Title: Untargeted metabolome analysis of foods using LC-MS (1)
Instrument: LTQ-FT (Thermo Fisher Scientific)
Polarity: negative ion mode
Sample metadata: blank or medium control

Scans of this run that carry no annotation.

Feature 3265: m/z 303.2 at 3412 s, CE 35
peaks = [(285.2,100),(267.2,7),(259.1,3),(257.1,3),(241.3,2)]

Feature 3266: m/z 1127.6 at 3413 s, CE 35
peaks = [(1109.9,100),(1091.6,81),(1108.3,44),(1127.7,33),(1109.1,20)]

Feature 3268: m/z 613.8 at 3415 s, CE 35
peaks = [(567.8,100),(595.6,80),(545.0,35),(368.9,20),(441.3,19),(520.4,19),(594.7,18),(518.2,16),(286.3,15),(498.9,11),(597.5,11),(345.2,10),(362.1,9),(583.5,8),(427.7,8),(367.1,8),(487.0,7),(604.7,7),(542.3,7),(596.3,7),(556.3,7),(300.1,6),(370.3,6),(513.4,5),(493.4,4),(383.9,4)]

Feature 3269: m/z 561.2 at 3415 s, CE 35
peaks = [(542.8,100),(517.3,81),(515.2,46),(230.1,22),(552.3,19),(472.0,19),(522.4,18),(499.2,14),(518.8,14),(465.0,14),(225.4,13),(533.1,11),(455.6,11),(483.1,9),(516.0,9),(470.6,9),(403.2,8),(447.4,8),(386.3,8),(543.6,7),(524.4,7),(415.0,6),(287.8,6),(496.2,6),(560.8,6),(247.1,5),(432.0,5),(489.8,4)]

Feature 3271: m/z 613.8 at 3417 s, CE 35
peaks = [(310.8,100),(568.0,90),(599.7,62),(531.8,53),(202.9,48),(595.8,46),(518.5,41),(604.6,38),(555.8,35),(569.8,32),(550.1,25),(582.6,18),(466.7,17),(572.8,15),(283.3,15),(361.3,14),(576.5,13),(352.3,13),(517.2,13),(327.2,12),(551.0,11),(608.8,9),(596.4,9)]

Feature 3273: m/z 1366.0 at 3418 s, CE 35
peaks = [(1294.1,100),(1042.5,86),(506.9,33)]

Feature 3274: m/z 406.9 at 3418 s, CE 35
peaks = [(311.0,100),(389.0,40),(293.1,18),(361.3,4),(363.2,4),(360.3,4),(371.2,4),(229.0,3)]

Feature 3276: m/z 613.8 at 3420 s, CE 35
peaks = [(595.2,100),(512.2,69),(596.1,67),(566.9,47),(590.1,38),(399.3,33),(554.1,28),(524.2,24),(542.3,21),(585.9,21),(474.4,20),(295.1,19),(328.1,17),(568.2,15),(541.0,14),(469.1,14),(353.1,13),(529.4,13),(613.7,13),(572.8,12),(391.4,12),(486.4,10),(476.4,9),(513.9,9),(570.6,8),(368.4,8)]

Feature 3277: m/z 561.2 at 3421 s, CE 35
peaks = [(543.1,100),(492.9,94),(544.1,67),(515.1,55),(524.9,39),(482.9,26),(509.1,21),(266.1,18),(467.0,16),(498.2,14),(457.2,13),(499.1,11),(353.2,9),(425.0,9),(474.4,9),(420.0,8),(530.8,8),(213.2,7),(493.8,7),(359.3,6),(465.0,6),(391.0,6),(285.0,5),(343.4,4),(561.2,4),(371.6,4),(166.8,4),(398.7,3)]

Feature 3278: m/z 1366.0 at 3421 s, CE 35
peaks = [(1346.1,100)]

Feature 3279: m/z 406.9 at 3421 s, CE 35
peaks = [(310.9,100),(389.1,27),(293.0,11),(361.3,8),(371.2,7),(360.6,6),(362.9,4),(388.2,4),(318.5,3),(215.2,2),(391.3,2),(376.4,2)]

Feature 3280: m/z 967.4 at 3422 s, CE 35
peaks = [(948.9,100),(959.3,63),(920.9,42),(949.8,29),(805.0,29),(878.8,23),(945.5,22),(710.7,17),(884.8,16),(790.9,10)]

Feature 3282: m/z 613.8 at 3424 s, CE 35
peaks = [(595.5,100),(567.2,73),(596.3,72),(568.2,40),(570.7,38),(557.4,36),(551.1,33),(597.3,33),(590.5,30),(457.8,29),(237.0,25),(545.5,23),(319.2,22),(387.4,17),(325.0,16),(519.4,15),(586.3,14),(543.4,14),(588.2,14),(539.0,12),(609.7,12),(537.1,12),(228.2,12),(329.1,11),(605.0,10),(455.0,9),(602.0,8)]

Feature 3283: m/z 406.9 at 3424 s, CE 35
peaks = [(310.9,100),(388.9,29),(293.0,9),(370.2,7),(361.1,6),(389.7,5),(371.0,4),(332.4,4),(127.0,4),(360.2,4),(327.3,3),(339.1,3),(379.6,3),(345.2,2),(320.9,2),(214.8,2),(312.1,2),(346.9,2)]

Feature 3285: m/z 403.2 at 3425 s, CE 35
peaks = [(385.3,100),(359.2,80),(365.1,72),(307.2,49),(356.9,48),(329.7,41),(309.2,35),(386.2,33),(215.3,26),(357.5,23),(261.3,23),(349.2,23),(273.1,21),(394.2,18),(393.4,17),(360.1,14),(310.8,14),(315.2,14),(367.4,13),(279.2,13),(275.3,12),(299.0,11),(151.1,11),(381.3,10),(323.5,10),(375.1,10),(154.6,10),(317.1,10),(147.0,9),(331.3,9),(303.3,8),(301.0,8),(343.0,8),(277.0,8),(289.1,5),(339.0,5)]

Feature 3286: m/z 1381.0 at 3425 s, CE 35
peaks = [(902.1,100)]

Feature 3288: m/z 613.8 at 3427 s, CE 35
peaks = [(605.5,100),(595.8,81),(568.1,49),(490.0,44),(567.3,34),(604.6,31),(345.2,25),(577.9,24),(548.8,23),(529.3,21),(578.7,18),(599.1,17),(468.2,16),(546.0,15),(439.3,14),(270.4,12),(496.1,12),(538.9,11),(309.1,11),(303.3,10),(471.3,9),(545.2,8),(446.2,7),(557.1,7),(533.1,6),(518.1,6),(190.8,5),(485.9,5)]

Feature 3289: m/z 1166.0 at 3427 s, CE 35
peaks = [(1006.0,100),(1165.9,27),(1119.7,23),(1146.1,13),(1107.4,10),(906.2,8)]

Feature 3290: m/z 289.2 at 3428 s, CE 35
peaks = [(271.3,100),(273.2,3)]

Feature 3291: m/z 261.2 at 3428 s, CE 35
peaks = [(243.2,100),(216.9,5),(215.0,2)]

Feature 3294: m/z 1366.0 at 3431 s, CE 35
peaks = [(1348.1,100),(1346.1,100),(1205.8,81)]

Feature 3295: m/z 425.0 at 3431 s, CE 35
peaks = [(406.4,100),(381.3,76),(378.5,68),(360.9,67),(388.8,64),(339.5,61),(396.4,60),(380.3,52),(275.3,44),(252.8,38),(296.0,37),(407.0,37),(389.5,36),(341.0,31),(397.2,27),(325.2,26),(314.1,25),(358.9,25),(376.3,22),(350.1,22),(311.0,22),(416.5,20),(370.2,17),(338.3,16),(398.1,15),(356.8,12),(379.2,12),(407.6,11),(353.0,11),(202.8,9),(132.0,8),(340.3,8),(237.1,7),(287.2,7),(133.1,5)]

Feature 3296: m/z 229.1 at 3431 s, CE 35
peaks = [(211.1,100),(213.1,69),(185.1,62),(169.1,44),(167.2,16),(209.0,14),(193.1,13),(183.1,13),(181.0,10),(92.9,5),(74.9,5),(195.2,5),(157.0,5),(125.0,4),(141.1,4),(77.0,3),(201.3,3),(153.2,3),(200.7,3),(151.1,2),(198.9,2),(79.8,2),(114.5,2)]

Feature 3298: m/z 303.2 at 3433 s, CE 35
peaks = [(285.2,100),(267.2,18),(259.1,5),(287.1,2)]

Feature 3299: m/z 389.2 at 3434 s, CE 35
peaks = [(371.5,100),(370.8,90),(343.1,60),(353.2,54),(293.1,28),(300.9,18),(345.0,15),(380.3,12),(289.3,11),(252.9,11),(317.2,10),(275.2,10),(343.8,9),(329.3,9),(233.1,9),(327.2,8),(259.1,7),(231.1,6),(321.8,6),(247.3,5),(191.1,5),(189.2,5),(295.3,5),(298.9,5),(257.2,5),(241.1,5),(359.0,4),(330.1,4),(271.4,4),(197.3,4),(313.0,4),(360.8,4),(269.5,3),(331.0,3),(314.8,3),(321.0,3)]

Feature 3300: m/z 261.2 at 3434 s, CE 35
peaks = [(243.1,100),(214.9,2),(243.8,2)]

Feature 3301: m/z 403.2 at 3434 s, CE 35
peaks = [(357.1,100),(385.1,96),(367.2,33),(359.4,25),(401.2,24),(365.2,19),(394.5,18),(317.0,15),(309.7,14),(343.3,14),(261.4,13),(341.2,12),(183.0,10),(288.0,10),(307.2,10),(157.2,9),(205.9,9),(339.2,8),(335.1,7),(118.8,7),(403.3,7),(303.3,7),(383.2,7),(213.0,6),(158.9,5),(288.8,4),(313.2,4),(165.2,4),(271.4,3),(375.1,3),(386.1,3),(247.4,2)]

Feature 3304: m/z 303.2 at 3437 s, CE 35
peaks = [(285.3,100),(267.3,23),(241.2,3),(287.3,3),(269.1,2),(259.4,2)]

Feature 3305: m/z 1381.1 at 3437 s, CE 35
peaks = [(1353.6,100)]

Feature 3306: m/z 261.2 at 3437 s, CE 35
peaks = [(243.2,100),(245.3,4),(217.0,4),(214.9,3)]

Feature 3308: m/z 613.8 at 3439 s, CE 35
peaks = [(595.1,100),(517.2,91),(525.4,79),(595.8,68),(590.7,61),(569.6,54),(572.3,46),(566.8,38),(567.8,35),(613.7,29),(518.1,27),(578.3,27),(589.7,21),(455.3,19),(403.1,18),(314.1,18),(558.9,18),(605.8,17),(358.0,14),(383.8,13),(465.2,12),(591.7,11),(597.5,10),(218.9,9),(389.5,8),(568.6,7),(369.4,7),(544.9,7),(574.7,6),(513.7,6),(593.3,5),(551.3,5)]

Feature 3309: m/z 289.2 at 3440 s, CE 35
peaks = [(271.2,100),(245.1,2)]

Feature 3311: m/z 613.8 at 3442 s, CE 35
peaks = [(595.2,100),(596.1,40),(566.9,39),(598.4,31),(549.7,23),(569.0,20),(483.1,20),(525.8,19),(575.3,18),(582.9,17),(551.4,17),(569.8,15),(567.9,15),(468.3,14),(469.0,14),(586.6,13),(547.3,12),(465.0,11),(490.3,11),(517.2,10),(519.5,10),(426.9,9),(613.8,8),(384.1,8),(256.1,8),(597.1,8),(545.3,7),(584.0,6),(294.9,6),(565.1,4),(321.0,3)]

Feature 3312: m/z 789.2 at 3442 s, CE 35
peaks = [(780.5,100),(766.3,79),(704.9,59),(680.3,51),(742.8,31),(559.9,27),(770.8,24),(756.9,22),(607.7,21),(784.7,19),(407.0,18),(774.7,18),(287.1,17),(494.8,12),(743.8,10)]

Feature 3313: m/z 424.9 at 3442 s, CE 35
peaks = [(378.3,100),(379.1,45),(406.5,43),(407.4,35),(329.1,34),(389.1,23),(325.3,19),(386.6,19),(405.1,17),(327.6,17),(353.1,17),(408.2,16),(357.2,15),(416.1,13),(311.0,11),(381.4,10),(363.5,9),(359.1,9),(292.9,8),(249.2,7),(331.5,7),(316.0,7),(276.2,7),(314.1,6),(253.2,6),(387.3,6),(392.9,5),(394.9,4)]

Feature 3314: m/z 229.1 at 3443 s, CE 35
peaks = [(211.2,100),(213.1,86),(185.1,41),(169.1,30),(183.2,13),(92.9,12),(74.9,9),(209.1,7),(171.0,5),(113.4,5),(214.1,5),(166.9,5),(201.2,5),(94.8,4),(193.9,4),(111.0,4),(82.9,3),(193.3,3),(122.8,3),(175.0,3),(187.2,3),(98.9,2),(100.9,2),(229.0,2),(128.9,2),(199.0,2)]

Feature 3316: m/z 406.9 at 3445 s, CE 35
peaks = [(310.9,100),(389.3,47),(292.9,12),(370.2,9),(361.0,9),(371.1,5),(196.1,3),(363.5,3),(252.4,3),(301.7,3),(365.0,2),(398.5,2)]

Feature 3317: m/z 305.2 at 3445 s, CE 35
peaks = [(287.2,100),(286.3,14),(269.3,11),(243.1,10),(259.0,9),(271.2,6),(261.0,6),(227.0,5),(174.9,5),(211.0,4),(209.1,4),(193.1,3),(262.3,3),(205.2,2),(191.9,2)]

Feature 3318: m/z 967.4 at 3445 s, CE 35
peaks = [(943.8,100),(856.8,43),(869.8,33),(948.4,30),(940.0,30),(811.5,22),(949.1,19),(924.2,11)]

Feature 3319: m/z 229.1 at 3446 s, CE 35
peaks = [(211.2,100),(185.1,75),(213.2,69),(169.2,34),(183.1,28),(92.9,24),(74.8,13),(130.0,8),(212.4,8),(129.1,7),(201.1,7),(193.1,6),(199.1,6),(132.8,5),(209.0,5),(114.8,5),(195.2,5),(187.4,4),(76.8,3),(113.2,3),(171.1,3),(167.2,3),(94.9,2),(175.2,2),(141.2,2),(165.3,2),(143.9,2)]
